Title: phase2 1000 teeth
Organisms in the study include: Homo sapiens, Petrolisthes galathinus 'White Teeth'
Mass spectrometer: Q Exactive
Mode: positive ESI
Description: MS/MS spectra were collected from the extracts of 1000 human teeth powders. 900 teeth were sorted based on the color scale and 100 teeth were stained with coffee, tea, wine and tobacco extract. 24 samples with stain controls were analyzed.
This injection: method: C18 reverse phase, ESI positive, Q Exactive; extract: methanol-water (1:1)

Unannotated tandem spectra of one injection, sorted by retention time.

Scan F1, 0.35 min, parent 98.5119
- large (>30%): 87.0040
- medium (5-30%): 77.9989, 90.9476, 96.0092

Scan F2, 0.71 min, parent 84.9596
- large (>30%): 84.9597
- medium (5-30%): 85.0283, 85.0398, 85.0760
- small (<5%): 85.0476, 85.0645

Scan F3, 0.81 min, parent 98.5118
- large (>30%): 87.0041
- medium (5-30%): 77.9989, 90.9477, 96.0093

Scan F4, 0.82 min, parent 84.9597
- large (>30%): 84.9597
- medium (5-30%): 85.0284, 85.0397, 85.0478, 85.0761
- small (<5%): 85.0650

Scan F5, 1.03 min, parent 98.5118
- large (>30%): 87.0040
- medium (5-30%): 77.9989, 90.9476, 96.0092

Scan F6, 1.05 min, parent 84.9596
- large (>30%): 84.9597
- medium (5-30%): 85.0285, 85.0760
- small (<5%): 85.0396, 85.0474, 85.0646

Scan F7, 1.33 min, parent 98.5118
- large (>30%): 87.0041
- medium (5-30%): 77.9989, 90.9477, 96.0093

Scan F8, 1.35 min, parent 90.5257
- large (>30%): 79.0180, 88.0231

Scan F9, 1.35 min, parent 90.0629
- large (>30%): 79.0179, 88.0231
- medium (5-30%): 90.0629

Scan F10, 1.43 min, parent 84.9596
- large (>30%): 84.9597
- medium (5-30%): 85.0285, 85.0397, 85.0760
- small (<5%): 85.0477, 85.0645, 85.0841

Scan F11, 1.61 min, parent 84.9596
- large (>30%): 84.9597
- small (<5%): 77.9943

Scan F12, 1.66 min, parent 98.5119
- large (>30%): 87.0040
- medium (5-30%): 77.9988, 90.9476, 96.0093

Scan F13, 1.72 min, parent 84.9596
- large (>30%): 84.9598
- small (<5%): 79.9812

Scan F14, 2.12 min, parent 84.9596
- large (>30%): 84.9597
- medium (5-30%): 85.0284, 85.0396, 85.0760
- small (<5%): 85.0471, 85.0515, 85.0647

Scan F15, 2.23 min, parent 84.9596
- large (>30%): 84.9597
- medium (5-30%): 85.0284, 85.0397, 85.0761
- small (<5%): 85.0473, 85.0648

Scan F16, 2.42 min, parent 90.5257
- large (>30%): 79.0180, 88.0232

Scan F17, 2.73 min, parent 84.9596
- large (>30%): 84.9598
- small (<5%): 83.0269

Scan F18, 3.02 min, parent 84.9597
- large (>30%): 84.9598
- medium (5-30%): 85.0284, 85.0396, 85.0761
- small (<5%): 85.0649

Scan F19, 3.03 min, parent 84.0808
- large (>30%): 84.0809
- small (<5%): 80.5529

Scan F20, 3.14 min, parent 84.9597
- large (>30%): 84.9598
- medium (5-30%): 85.0287, 85.0398, 85.0760

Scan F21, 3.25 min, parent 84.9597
- large (>30%): 84.9598
- medium (5-30%): 85.0285, 85.0398, 85.0762
- small (<5%): 85.0649, 85.0839

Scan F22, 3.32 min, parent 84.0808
- large (>30%): 84.0807
- medium (5-30%): 82.0748

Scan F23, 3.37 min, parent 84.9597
- large (>30%): 84.9597
- medium (5-30%): 85.0284, 85.0398, 85.0759

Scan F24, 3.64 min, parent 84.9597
- large (>30%): 84.9598
- medium (5-30%): 85.0284, 85.0397, 85.0760

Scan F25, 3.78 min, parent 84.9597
- large (>30%): 84.9598
- medium (5-30%): 85.0287, 85.0397, 85.0761
- small (<5%): 85.0648

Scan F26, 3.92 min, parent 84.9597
- large (>30%): 84.9598
- medium (5-30%): 85.0398, 85.0761
- small (<5%): 85.0287, 85.0646

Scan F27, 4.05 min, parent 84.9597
- large (>30%): 84.9598
- medium (5-30%): 85.0285, 85.0398, 85.0760
- small (<5%): 85.0648

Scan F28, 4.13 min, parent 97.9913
- large (>30%): 87.0041
- medium (5-30%): 90.9477

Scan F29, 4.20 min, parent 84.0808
- large (>30%): 84.0444, 84.0809
- medium (5-30%): 84.0560

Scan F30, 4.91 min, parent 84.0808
- large (>30%): 84.0445
- medium (5-30%): 84.0809
